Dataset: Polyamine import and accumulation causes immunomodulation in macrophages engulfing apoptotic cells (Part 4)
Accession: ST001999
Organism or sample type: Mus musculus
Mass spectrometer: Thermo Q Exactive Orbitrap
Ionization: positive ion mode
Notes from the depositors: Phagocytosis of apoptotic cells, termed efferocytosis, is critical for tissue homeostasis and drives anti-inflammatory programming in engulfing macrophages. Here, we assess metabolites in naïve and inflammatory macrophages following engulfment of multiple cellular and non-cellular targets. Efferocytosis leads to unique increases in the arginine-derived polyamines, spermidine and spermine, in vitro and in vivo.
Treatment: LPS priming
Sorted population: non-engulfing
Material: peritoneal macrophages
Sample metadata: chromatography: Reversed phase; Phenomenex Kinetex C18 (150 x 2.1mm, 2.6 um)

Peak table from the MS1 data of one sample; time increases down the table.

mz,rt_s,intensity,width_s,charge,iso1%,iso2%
119.014,87,5.6e4,8,-,-,-
315.064,87,4.6e4,2,-,-,-
137.081,87,3.7e4,3,-,-,-
97.992,87,1.4e6,48,-,-,-
141.959,87,7.3e5,25,-,-,-
177.007,87,3.1e5,42,-,-,-
120.081,87,2.0e5,20,-,-,-
174.012,87,1.6e5,19,-,-,-
180.989,87,1.3e5,24,-,-,-
97.040,87,1.2e5,62,-,-,-
428.035,87,5.6e4,5,-,-,-
141.102,87,5.1e4,18,-,-,-
211.169,87,4.8e4,22,-,-,-
159.101,87,4.5e4,14,-,-,-
141.054,88,4.6e4,19,-,-,-
124.076,88,4.0e4,3,-,-,-
197.117,88,4.6e4,27,-,-,-
141.051,88,4.1e4,10,-,-,-
157.028,88,3.5e4,5,-,-,-
145.035,89,3.8e5,48,-,-,-
132.004,89,6.7e4,30,-,-,-
114.027,89,6.2e4,15,-,-,-
206.138,89,5.3e4,10,-,-,-
170.081,89,5.0e4,10,-,-,-
190.979,89,4.6e4,12,-,-,-
103.038,89,4.4e4,3,-,-,-
139.098,89,4.3e4,4,-,-,-
159.969,89,4.7e5,28,-,-,-
99.014,89,1.5e5,6,-,-,-
154.967,89,1.2e5,52,-,-,-
122.019,89,1.1e5,44,-,-,-
183.989,89,8.0e4,22,-,-,-
196.039,89,6.4e4,37,-,-,-
355.042,89,4.5e4,10,-,-,-
211.131,89,4.1e4,5,-,-,-
429.021,89,4.0e4,4,-,-,-
121.101,89,4.0e4,11,-,-,-
82.023,89,6.5e4,16,-,-,-
201.018,89,4.2e4,9,-,-,-
352.045,89,3.2e4,4,-,-,-
209.153,90,4.3e4,13,-,-,-
101.096,90,3.7e4,4,-,-,-
113.036,90,5.8e4,3,-,-,-
186.018,90,4.6e4,10,-,-,-
139.963,90,4.0e4,2,-,-,-
90.529,90,4.0e4,2,-,-,-
141.102,90,4.2e4,5,-,-,-
124.076,91,4.5e4,8,-,-,-
104.054,91,3.8e4,2,-,-,-
436.341,91,4.9e4,7,-,-,-
145.086,91,3.9e4,3,-,-,-
156.065,91,3.9e4,6,-,-,-
102.038,92,6.0e4,3,-,-,-
203.139,92,7.0e4,43,-,-,-
113.035,92,6.7e4,5,-,-,-
271.226,92,3.9e4,4,-,-,-
173.023,92,3.3e4,2,-,-,-
102.533,92,1.4e5,20,-,-,-
123.049,92,6.2e4,15,-,-,-
91.524,92,5.6e4,6,-,-,-
129.054,92,4.9e4,4,-,-,-
180.044,92,4.6e4,10,-,-,-
88.525,92,4.4e4,5,-,-,-
138.995,92,3.4e4,3,-,-,-
148.977,93,2.4e5,46,-,-,-
152.995,93,1.0e5,32,-,-,-
115.017,93,9.6e4,7,-,-,-
185.153,93,6.8e4,58,-,-,-
102.031,93,8.2e4,46,-,-,-
155.993,93,6.9e4,22,-,-,-
182.079,93,3.9e4,3,-,-,-
200.995,93,3.5e4,2,-,-,-
236.938,93,3.2e4,5,-,-,-
102.536,93,8.5e5,52,-,-,-
107.031,93,2.9e5,29,-,-,-
114.128,93,9.7e4,16,-,-,-
90.977,93,8.0e4,19,-,-,-
193.973,93,7.5e4,22,-,-,-
196.016,93,4.0e4,8,-,-,-
112.062,93,3.9e4,11,-,-,-
142.050,93,3.7e4,3,-,-,-
99.014,94,1.2e5,2,-,-,-
123.092,94,4.4e4,3,-,-,-
96.056,94,3.8e4,5,-,-,-
130.522,94,3.7e4,4,-,-,-
100.059,94,4.4e4,6,-,-,-
112.520,95,7.2e4,4,-,-,-
359.043,95,5.9e4,13,-,-,-
136.087,95,3.9e4,2,-,-,-
131.930,95,4.1e4,3,-,-,-
111.044,96,7.4e4,20,-,-,-
162.998,96,5.9e4,10,-,-,-
331.053,96,4.2e4,5,-,-,-
121.065,96,3.3e4,4,-,-,-
157.988,96,4.1e4,8,-,-,-
101.097,96,3.9e4,4,-,-,-
158.972,97,7.4e4,10,-,-,-
370.999,97,5.1e4,8,-,-,-
143.034,97,4.6e4,7,-,-,-
165.091,97,3.6e4,2,-,-,-
187.107,97,3.3e4,4,-,-,-
129.054,97,5.5e4,6,-,-,-
196.993,97,3.8e4,7,-,-,-
224.128,97,7.0e5,32,-,-,-
336.017,97,5.8e4,33,-,-,-
69.071,98,5.2e4,35,-,-,-
141.102,98,3.9e4,2,-,-,-
130.123,98,4.5e4,9,-,-,-
371.019,99,6.7e5,37,-,-,-
86.097,99,5.3e5,9,-,-,-
139.982,99,1.8e5,16,-,-,-
393.001,99,1.1e5,18,-,-,-
225.131,99,9.3e4,7,-,-,-
369.024,99,8.7e4,10,-,-,-
138.980,99,5.0e4,4,-,-,-
85.060,99,4.3e4,21,-,-,-
100.051,99,1.6e5,73,-,-,-
140.962,99,9.5e4,12,-,-,-
370.023,99,7.6e4,11,-,-,-
388.046,99,7.2e4,31,-,-,-
236.956,99,6.5e4,9,-,-,-
85.051,99,5.2e4,22,-,-,-
104.054,99,4.2e4,7,-,-,-
108.518,99,3.1e5,7,-,-,-
161.969,99,2.4e5,7,-,-,-
109.516,99,1.5e5,8,-,-,-
163.965,99,9.4e4,7,-,-,-
100.510,100,7.0e5,8,-,-,-
116.972,100,1.4e5,7,-,-,-
135.970,100,1.4e5,8,-,-,-
130.977,100,5.9e4,9,-,-,-
118.968,100,5.8e4,7,-,-,-
180.138,100,1.4e5,2,-,-,-
99.014,100,1.1e5,7,-,-,-
100.012,100,8.1e4,18,-,-,-
113.035,100,5.1e4,7,-,-,-
303.883,100,4.0e4,4,-,-,-
208.190,100,4.0e5,46,-,-,-
156.138,100,3.6e5,2,-,-,-
210.112,100,1.6e5,1,-,-,-
135.044,100,6.1e4,1,-,-,-
194.979,100,5.0e4,5,-,-,-
190.993,100,4.8e4,3,-,-,-
137.987,100,4.7e4,21,-,-,-
71.061,100,3.8e4,3,-,-,-
199.987,101,9.1e5,47,-,-,-
125.071,101,4.5e5,7,-,-,-
200.972,101,4.1e5,54,-,-,-
222.112,101,2.5e5,2,-,-,-
89.072,101,2.0e5,4,-,-,-
206.139,101,2.0e5,2,-,-,-
101.509,101,9.8e4,6,-,-,-
196.154,101,9.5e4,2,-,-,-
85.040,101,9.2e4,59,-,-,-
138.103,101,8.9e4,5,-,-,-
354.011,101,8.0e4,9,-,-,-
217.154,101,6.5e4,16,-,-,-
163.098,101,5.9e4,4,-,-,-
167.093,101,5.2e4,2,-,-,-
159.149,101,4.3e4,4,-,-,-
208.133,101,5.9e5,2,-,-,-
247.166,101,5.2e5,1,-,-,-
133.975,101,4.0e5,7,-,-,-
75.045,101,3.4e5,7,-,-,-
235.000,101,3.2e5,4,-,-,-
112.967,101,2.5e5,11,-,-,-
165.113,101,2.4e5,2,-,-,-
143.959,101,1.7e5,8,-,-,-
137.096,101,1.7e5,3,-,-,-
152.082,101,1.3e5,74,-,-,-
145.954,101,7.8e4,6,-,-,-
238.143,101,6.6e4,4,-,-,-
151.086,101,4.9e4,2,-,-,-
115.964,101,1.5e6,8,-,-,-
98.014,101,4.6e5,11,-,-,-
166.097,101,3.0e5,4,-,-,-
252.972,101,1.3e5,4,-,-,-
100.014,101,1.3e5,7,-,-,-
119.957,101,9.2e4,6,-,-,-
710.077,102,6.8e5,1,-,-,-
240.180,102,6.5e5,2,-,-,-
828.422,102,5.4e5,1,-,-,-
712.362,102,3.4e5,1,-,-,-
712.219,102,2.6e5,1,-,-,-
236.128,102,2.4e5,2,-,-,-
217.104,102,2.2e5,2,-,-,-
340.464,102,1.8e5,1,3,65,-
122.097,102,1.6e5,4,-,-,-
230.139,102,1.5e5,1,-,-,-
831.089,102,1.3e5,1,-,-,-
232.980,102,9.0e4,2,-,-,-
129.091,102,8.9e4,69,-,-,-
176.010,102,6.8e4,7,-,-,-
164.070,102,5.7e4,44,-,-,-
195.122,102,1.0e6,2,-,-,-
276.026,102,1.6e5,5,-,-,-
162.102,102,8.1e4,2,-,-,-
253.010,102,7.6e4,3,-,-,-
153.139,102,1.3e6,2,1,9,-
284.206,102,1.1e6,1,-,-,-
